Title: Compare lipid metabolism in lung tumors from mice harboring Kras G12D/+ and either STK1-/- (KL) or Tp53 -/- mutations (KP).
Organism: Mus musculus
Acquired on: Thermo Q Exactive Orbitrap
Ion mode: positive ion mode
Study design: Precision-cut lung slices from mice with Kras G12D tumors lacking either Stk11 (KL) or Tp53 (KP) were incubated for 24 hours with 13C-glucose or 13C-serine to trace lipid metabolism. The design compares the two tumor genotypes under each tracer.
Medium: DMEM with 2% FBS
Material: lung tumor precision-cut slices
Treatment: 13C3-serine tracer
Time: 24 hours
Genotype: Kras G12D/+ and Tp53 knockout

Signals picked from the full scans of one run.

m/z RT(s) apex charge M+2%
610.371 383 4.0e7 1 7
268.263 383 1.1e7 1 1
393.308 383 7.5e6 1 4
468.308 389 4.2e7 1 4
555.292 390 7.3e6 1 5
638.402 392 3.2e7 1 8
660.384 392 5.8e6 1 6
398.326 393 5.8e6 1 3
332.331 398 6.7e6 1 3
652.418 399 1.1e7 1 8
329.316 400 1.7e7 1 2
494.324 405 4.6e7 1 4
666.433 405 1.2e8 1 9
688.415 405 2.4e7 1 9
424.342 410 7.4e6 1 3
520.339 411 1.7e7 1 4
544.339 412 2.3e7 1 5
487.355 413 2.2e7 1 4
482.324 413 6.8e6 1 4
502.292 417 1.8e7 1 5
445.308 418 6.0e6 1 3
326.378 420 6.6e6 1 3
520.339 422 4.7e7 1 5
568.339 422 1.6e7 1 6
542.321 422 6.2e6 1 -
544.339 422 6.7e7 1 6
566.321 422 8.6e6 1 -
526.292 427 1.8e7 1 6
478.292 427 8.5e6 1 4
400.342 427 8.1e7 1 3
502.292 427 6.0e7 1 5
496.340 428 1.5e8 1 4
518.321 428 1.3e7 1 4
638.402 430 7.6e6 1 8
580.360 435 1.4e7 1 4
346.274 435 9.6e6 1 2
399.358 436 8.3e6 1 3
594.376 437 2.7e7 1 6
601.334 437 6.3e6 1 6
583.323 438 1.2e7 1 6
496.340 440 5.8e8 1 5
526.313 441 6.6e6 1 9
518.321 442 4.2e7 1 5
426.357 443 2.0e7 1 4
522.355 443 1.1e7 1 4
622.407 446 2.4e7 1 -
454.292 446 3.1e7 1 4
480.308 449 5.8e6 1 5
636.423 452 1.2e7 1 -
522.355 455 4.6e7 1 5
694.464 455 8.5e6 1 9
544.337 456 7.8e6 1 4
638.438 456 3.1e7 1 8
417.336 457 8.0e6 1 4
480.308 461 2.4e7 1 4
650.439 462 6.0e7 1 9
420.331 462 3.5e7 1 3
704.446 462 2.0e7 1 8
425.287 462 6.6e6 1 3
403.305 462 6.3e6 1 4
502.326 468 7.4e6 1 3
480.345 469 4.1e7 1 -
515.386 469 3.8e7 1 4
482.360 469 2.6e7 1 4
537.368 469 8.0e6 1 5
510.355 469 6.3e6 1 5
473.339 474 1.3e7 1 4
438.298 475 6.0e7 1 2
440.312 476 1.3e7 1 3
524.371 485 1.8e7 1 5
637.306 487 1.6e7 1 8
654.332 487 1.3e7 1 8
622.408 492 7.8e6 1 7
524.371 499 1.5e8 1 5
546.352 499 3.1e7 1 5
518.369 505 1.3e7 1 5
678.470 516 6.5e6 1 9
543.418 528 1.8e7 1 5
771.646 538 8.2e6 1 13
790.558 551 6.2e6 1 13
771.645 554 1.6e7 1 13
823.656 581 1.4e7 1 17
622.443 582 7.5e6 1 7
746.532 597 5.9e6 1 -
510.451 606 7.6e6 1 6
675.675 618 2.3e8 1 12
697.656 618 9.5e6 1 11
884.542 621 1.0e7 1 16
849.505 621 8.8e6 1 16
752.506 623 1.4e7 1 11
772.547 623 1.0e7 1 10
801.505 624 7.8e6 1 14
836.543 624 6.0e6 1 11
540.503 627 5.9e6 1 6
748.548 629 1.8e7 1 11
573.487 629 6.3e6 1 8
523.471 634 8.8e6 1 8
778.522 635 6.2e6 - -
814.543 636 7.9e6 1 13
735.564 638 1.5e7 1 10
845.741 638 2.1e7 - -
771.516 639 5.9e6 1 -
788.542 639 1.2e7 1 9
676.490 640 9.4e6 1 7
854.538 642 5.4e7 1 14
738.527 643 9.0e6 1 11
549.487 644 3.2e7 1 7
623.502 644 6.6e7 1 10
900.558 644 5.6e7 1 16
844.738 644 3.6e7 - -
883.532 644 3.5e7 1 -
968.769 645 2.7e7 1 30
774.563 645 1.1e7 1 10
846.744 645 6.5e6 - -
835.532 646 4.2e7 1 12
852.558 646 4.1e7 1 12
599.502 646 1.4e8 1 10
876.558 646 8.1e7 1 -
859.532 646 6.8e7 1 -
512.466 648 5.8e6 1 8
722.532 648 1.9e7 1 9
717.553 649 1.1e7 1 8
812.542 650 1.5e7 1 11
702.506 650 1.3e7 1 9
795.515 650 7.1e6 1 12
575.502 652 1.2e8 1 8
764.542 652 5.0e7 1 11
747.516 652 2.9e7 1 10
788.542 652 2.2e7 1 11
608.464 652 1.5e7 - -
771.516 652 1.1e7 1 -
625.518 652 5.0e7 1 9
902.574 652 3.8e7 1 16
885.548 652 2.6e7 1 15
878.574 652 2.1e7 1 15
861.547 652 1.6e7 1 13
1227.756 656 1.4e7 1 31
634.479 656 7.5e6 1 6
675.542 657 3.5e7 1 13
568.534 657 1.3e7 1 7
601.518 658 6.2e7 1 10
790.557 658 2.0e7 1 11
814.558 658 8.2e6 1 12
773.532 659 8.7e6 1 10
780.537 660 4.4e8 1 12
678.506 660 3.4e8 1 10
869.552 660 1.4e7 1 16
802.519 660 7.4e6 1 7
752.521 660 6.2e6 1 -
700.487 660 5.9e6 1 -
609.523 661 1.1e7 1 9
855.652 661 1.4e7 1 11
613.518 662 1.0e7 1 11
890.574 662 6.8e6 1 16
845.552 663 2.2e7 1 15
585.523 663 2.0e7 1 8
613.270 663 1.6e7 1 4
748.547 664 6.8e6 1 9
551.503 665 6.3e7 1 8
740.542 665 1.9e7 1 11
723.516 665 1.1e7 1 10
776.579 665 9.3e6 1 13
837.547 666 2.2e7 1 13
854.573 666 2.0e7 1 14
701.558 667 2.8e8 1 10
710.614 667 8.2e7 1 10
1033.733 667 6.3e6 1 19
657.234 667 7.3e6 1 7
871.568 668 8.9e6 1 18
769.548 668 6.8e6 1 11
1024.677 668 6.1e6 1 22
611.539 668 7.6e6 1 -
577.518 670 2.0e8 1 9
766.558 670 6.7e7 1 10
749.531 670 3.7e7 1 11
704.521 672 4.6e8 1 10
774.563 672 5.9e6 1 -
651.534 673 5.8e7 1 8
928.590 673 4.7e7 1 16
911.563 673 2.8e7 1 15
830.553 673 1.8e7 1 -
806.553 674 1.1e8 1 12
880.590 674 4.1e7 1 14
627.534 675 3.3e8 1 11
904.590 675 2.0e8 1 18
603.534 675 1.1e8 1 9
728.522 675 8.5e7 1 -
689.558 675 5.9e7 1 11
863.563 675 3.6e7 1 14
887.564 676 1.6e8 1 14
1774.120 676 9.1e6 1 69
882.570 676 8.0e6 1 22
693.600 676 1.5e7 1 9
719.569 677 7.6e7 1 10
920.769 677 8.3e6 - -
675.589 677 6.1e6 1 13
909.545 677 5.9e6 - -
896.768 677 4.0e7 1 -
620.566 677 7.1e6 1 14
778.537 678 5.7e7 1 -
900.800 678 1.5e7 1 -
794.553 678 8.3e6 1 -
894.753 678 5.3e7 1 -
832.570 679 6.6e6 1 -
692.522 679 6.5e7 1 10
862.624 679 9.8e6 1 16
762.527 680 1.2e7 1 16
754.537 680 2.0e8 1 11
531.407 680 2.1e7 1 5
792.574 680 1.9e7 1 11
816.574 680 1.1e7 1 14
836.542 681 2.0e7 1 32
839.552 681 1.9e7 - -
775.547 681 9.6e6 1 14
716.522 681 8.7e6 1 -
653.550 681 1.1e7 1 12
930.606 682 9.1e6 1 16
730.537 682 6.2e8 1 12
840.556 682 8.1e6 - -
1460.068 682 5.9e6 1 48
788.542 683 2.6e7 1 21
750.563 683 1.7e7 1 12
664.527 683 9.5e6 1 11
812.543 684 6.2e7 1 22
815.552 684 3.3e7 1 9
791.552 684 1.4e7 1 -
688.490 684 9.1e6 1 10
596.565 685 1.7e7 1 9
820.738 686 1.7e8 1 16
808.569 686 1.6e8 1 12
804.553 686 7.7e7 1 -
629.550 687 4.6e7 1 10
906.605 687 2.6e7 1 17
889.579 687 1.9e7 1 14
718.537 688 7.2e7 1 9
723.568 688 5.1e7 1 10
762.505 688 6.8e6 1 16
721.584 688 6.2e6 1 -
780.552 689 1.9e8 1 13
878.568 689 7.4e6 1 11
756.552 690 2.5e8 1 11
1459.120 691 1.8e7 1 55
1483.120 691 1.1e7 1 48
1406.141 691 5.5e7 1 47
725.555 691 1.6e7 1 13
738.505 691 1.3e7 1 12
703.574 692 1.9e9 1 14
854.568 692 2.6e7 1 15
714.505 692 8.9e6 1 10
1511.135 692 6.2e6 1 48
661.527 693 8.5e6 1 13
865.579 693 6.5e6 1 -
1409.105 694 5.0e7 1 41
700.573 694 1.5e7 1 18
1462.083 694 1.0e7 1 -
1515.104 694 9.1e6 1 19
682.561 694 5.8e6 1 16
1486.083 694 8.7e6 1 -
882.605 694 5.9e6 1 18
1412.068 695 1.7e8 1 39
1536.099 695 7.9e6 1 -
706.537 696 2.0e9 1 11
830.568 696 5.2e7 1 14
728.519 696 1.7e7 1 -
932.621 696 8.5e6 1 15
915.595 696 6.0e6 1 -
655.565 697 1.4e7 1 9
768.553 698 2.0e7 1 -
1512.099 698 1.1e7 1 -
788.521 698 1.3e7 1 -
794.589 698 6.4e6 1 12
806.568 699 1.3e8 1 -
744.552 699 4.2e7 1 12
605.549 699 3.0e7 1 10
1488.098 699 1.0e7 1 49
814.559 699 6.9e6 - -
782.568 699 1.8e8 1 13
641.302 699 1.5e7 1 6
736.583 699 6.3e6 1 17
835.587 699 6.2e6 - -
729.590 700 3.4e7 1 11
738.645 700 3.0e7 1 11
764.521 700 1.8e7 1 12
696.496 700 1.7e7 1 9
525.536 701 2.3e7 1 8
543.547 701 1.5e7 1 6
790.558 701 1.6e8 1 15
793.568 701 3.8e7 1 13
1438.084 701 2.8e7 1 42
740.521 701 1.5e7 1 11
518.492 701 1.3e7 1 6
740.557 701 1.2e7 1 14
834.584 701 1.1e7 - -
1515.117 701 1.0e7 1 -
536.503 701 8.4e6 1 9
716.558 701 6.4e6 1 11
1522.105 703 8.8e6 1 43
698.512 703 5.8e6 1 -
1437.135 704 6.9e6 1 42
1464.099 704 2.9e8 1 42
754.534 704 2.0e7 1 -
732.553 705 3.7e9 1 11
705.590 705 1.7e8 1 24
770.569 706 8.0e6 1 -
690.506 707 4.3e7 1 13
766.574 707 1.0e7 1 13
717.590 708 2.3e7 1 11
806.568 708 8.9e8 1 15
1538.115 708 4.7e7 1 -
871.757 708 1.1e7 1 8
1612.130 709 1.1e7 1 65
1452.099 710 6.6e6 1 42
1514.115 710 4.2e7 1 -
1588.130 710 3.3e7 1 57
1490.115 710 2.3e7 1 41
720.553 711 1.6e8 1 10
764.521 711 1.0e8 1 15
1502.115 711 1.5e7 1 47
804.550 711 9.9e6 1 -
782.568 712 1.6e9 1 -
1564.130 712 8.6e7 1 51
785.577 712 4.0e7 1 3
1546.083 712 8.7e6 1 56
1478.115 712 1.1e7 1 44
1540.130 713 1.4e8 1 49
758.569 713 1.8e9 1 13
1516.130 713 1.1e8 1 46
1522.083 713 1.7e7 1 46
690.542 714 4.2e7 1 -
1498.083 714 2.4e7 1 53
740.522 715 2.3e8 1 14
722.511 715 1.1e7 1 -
1456.036 716 6.2e6 1 56
716.522 716 1.5e8 1 12
832.584 716 3.4e7 1 -
1474.081 716 1.0e7 1 -
1450.119 716 8.4e6 1 -
692.558 717 6.6e7 1 10
790.537 718 4.0e7 1 15
1567.149 718 2.1e7 1 -
792.589 718 1.5e7 1 16
1591.149 718 9.9e6 - -
533.529 718 6.4e6 - -
808.584 719 3.8e8 1 13
1592.159 719 1.1e7 1 47
751.600 720 4.9e7 1 13
750.544 720 7.1e6 1 14
718.564 720 6.2e6 - -
784.584 721 5.3e8 1 13
746.569 721 1.4e8 1 11
766.537 721 1.4e8 1 14
859.652 721 9.4e6 1 -
858.600 721 8.8e6 - -
742.538 722 9.1e7 1 12
870.754 722 4.5e7 - -
709.554 722 1.1e7 1 9
512.197 722 9.7e6 1 -
872.760 722 8.3e6 - -
889.020 722 6.3e6 2 -
716.558 723 1.8e8 1 -
944.769 723 7.0e7 1 24
871.757 723 2.6e7 - -
731.606 724 1.1e8 1 13
674.511 724 2.6e7 1 7
834.600 724 2.1e7 1 44
820.584 724 9.0e6 1 13
920.769 724 7.0e6 - -
790.573 724 1.2e8 1 13
718.574 724 1.1e8 1 10
1450.120 725 9.9e6 1 -
520.508 725 9.1e7 1 7
538.519 725 6.3e7 1 8
1518.146 725 2.7e7 1 45
1452.135 725 1.5e7 1 35
1524.137 725 1.2e7 1 -
756.550 726 1.6e7 1 -
1492.130 726 9.6e6 1 -
734.569 727 3.4e9 1 11
1468.131 727 4.1e8 1 42
748.526 728 1.3e8 1 12
1482.089 728 3.4e7 1 -
1500.136 729 4.4e7 1 51
796.584 729 1.5e7 1 19
766.573 730 2.3e8 1 -
692.522 730 1.1e7 1 11
1458.089 730 6.4e7 1 43
772.584 730 1.9e7 1 14
1476.136 730 9.8e6 1 52
704.558 730 7.4e6 1 -
1472.048 730 7.2e6 1 -
754.537 730 6.5e6 1 -
742.573 731 6.4e7 1 -
792.589 731 4.2e7 1 15
724.528 732 6.6e8 1 11
1448.048 732 3.7e7 1 48
861.668 732 8.9e6 1 -
1503.153 732 1.6e7 - -
1474.060 732 7.5e6 1 -
816.589 732 6.0e6 1 -
757.621 733 1.2e7 1 10
